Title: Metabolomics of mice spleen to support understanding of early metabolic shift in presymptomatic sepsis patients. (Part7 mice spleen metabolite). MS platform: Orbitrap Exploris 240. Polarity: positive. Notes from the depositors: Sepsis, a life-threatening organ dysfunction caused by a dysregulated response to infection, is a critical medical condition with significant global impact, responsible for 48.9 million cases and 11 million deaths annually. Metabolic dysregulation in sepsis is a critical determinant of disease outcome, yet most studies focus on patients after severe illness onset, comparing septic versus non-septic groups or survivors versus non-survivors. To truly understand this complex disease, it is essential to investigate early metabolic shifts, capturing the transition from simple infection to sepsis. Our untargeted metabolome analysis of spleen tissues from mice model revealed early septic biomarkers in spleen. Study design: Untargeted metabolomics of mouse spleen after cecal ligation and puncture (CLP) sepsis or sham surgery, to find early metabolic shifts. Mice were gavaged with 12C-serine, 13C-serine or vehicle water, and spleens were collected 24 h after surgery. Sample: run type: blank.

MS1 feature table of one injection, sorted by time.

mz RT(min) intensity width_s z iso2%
204.089 0.74 2.5e4 74 - -
464.825 0.76 4.7e4 48 - -
154.982 0.76 4.6e4 48 - -
170.997 0.77 2.3e4 44 - -
118.962 0.77 2.2e4 63 - -
485.811 0.78 7.1e4 57 - -
461.830 0.78 4.3e4 43 - -
381.800 0.79 5.3e4 44 - -
488.822 0.79 3.3e4 47 - -
260.878 0.79 2.3e4 41 - -
252.897 0.80 5.7e4 34 - -
295.892 0.80 5.0e4 46 - -
478.840 0.80 2.6e4 41 - -
460.830 0.82 6.8e4 43 - -
482.835 0.82 6.1e4 47 - -
463.808 0.84 7.3e4 39 - -
264.873 0.87 3.0e5 57 - -
263.889 0.87 2.6e5 57 - -
484.828 0.87 1.3e5 46 - -
467.801 0.87 7.1e4 49 - -
318.792 0.87 6.9e4 30 - -
363.790 0.87 6.5e4 50 - -
464.722 0.87 4.9e4 41 - -
262.878 0.87 4.7e4 43 - -
261.894 0.87 3.1e4 43 - -
282.883 0.88 1.1e5 57 - -
466.819 0.89 2.5e4 48 - -
470.812 0.90 5.5e4 48 - -
336.803 0.90 4.2e4 31 - -
125.071 0.90 2.2e4 72 - -
129.139 0.91 1.1e5 4 - -
481.725 0.91 3.2e4 31 - -
281.899 0.93 8.2e4 56 - -
100.039 0.93 2.4e4 61 - -
294.908 0.96 4.0e4 35 - -
146.165 0.96 3.2e4 3 - -
176.972 0.98 3.1e5 53 - -
126.055 0.98 3.6e4 76 - -
177.972 0.98 3.2e4 33 - -
258.251 0.98 2.9e4 62 - -
131.975 0.98 2.2e4 43 - -
352.847 0.99 7.1e4 2 - -
459.869 0.99 6.7e4 4 - -
251.938 0.99 5.1e4 3 - -
402.865 0.99 4.4e4 2 - -
334.837 0.99 3.8e4 4 - -
442.842 0.99 3.7e4 2 - -
238.943 0.99 3.6e4 3 - -
183.985 0.99 3.5e4 4 - -
124.018 1.00 2.8e5 3 - -
121.008 1.00 2.1e5 3 - -
224.927 1.00 1.8e5 3 - -
110.039 1.00 1.7e5 3 - -
152.013 1.00 1.6e5 3 - -
96.024 1.00 1.6e5 3 - -
139.018 1.00 1.5e5 3 - -
111.023 1.00 1.5e5 3 - -
250.956 1.00 1.4e5 3 - -
149.003 1.00 1.4e5 3 - -
106.992 1.00 1.3e5 3 - -
125.003 1.00 1.0e5 3 - -
252.922 1.00 1.0e5 3 - -
78.013 1.00 9.2e4 3 - -
97.008 1.00 9.2e4 3 - -
223.943 1.00 7.9e4 3 - -
138.034 1.00 7.1e4 3 - -
265.930 1.00 6.2e4 3 - -
78.997 1.00 5.7e4 3 - -
125.039 1.00 4.8e4 3 - -
95.040 1.00 4.2e4 3 - -
130.965 1.01 1.7e5 5 - -
248.901 1.01 1.7e5 4 - -
102.970 1.01 1.5e5 4 - -
116.986 1.01 8.7e4 4 - -
208.955 1.01 6.6e4 3 - -
225.944 1.01 3.8e4 3 - -
134.996 1.01 3.3e4 3 - -
166.988 1.01 2.6e4 51 - -
138.967 1.02 2.9e5 3 - -
137.970 1.02 2.8e5 3 - -
76.967 1.02 2.5e5 3 - -
266.887 1.02 2.2e5 4 - -
121.954 1.02 1.9e5 4 - -
136.986 1.02 1.6e5 4 - -
75.969 1.02 1.5e5 4 - -
139.965 1.02 1.1e5 4 - -
265.889 1.02 9.1e4 5 - -
92.962 1.02 8.5e4 3 - -
267.871 1.02 8.2e4 4 - -
284.897 1.02 7.6e4 4 - -
92.996 1.02 7.1e4 4 - -
93.980 1.02 7.1e4 4 - -
138.981 1.02 7.0e4 4 - -
77.965 1.02 6.2e4 4 - -
230.890 1.02 4.8e4 4 - -
266.873 1.02 4.7e4 4 - -
283.900 1.02 4.2e4 5 - -
123.952 1.02 3.7e4 6 - -
250.901 1.02 3.6e4 3 - -
285.881 1.02 3.5e4 3 - -
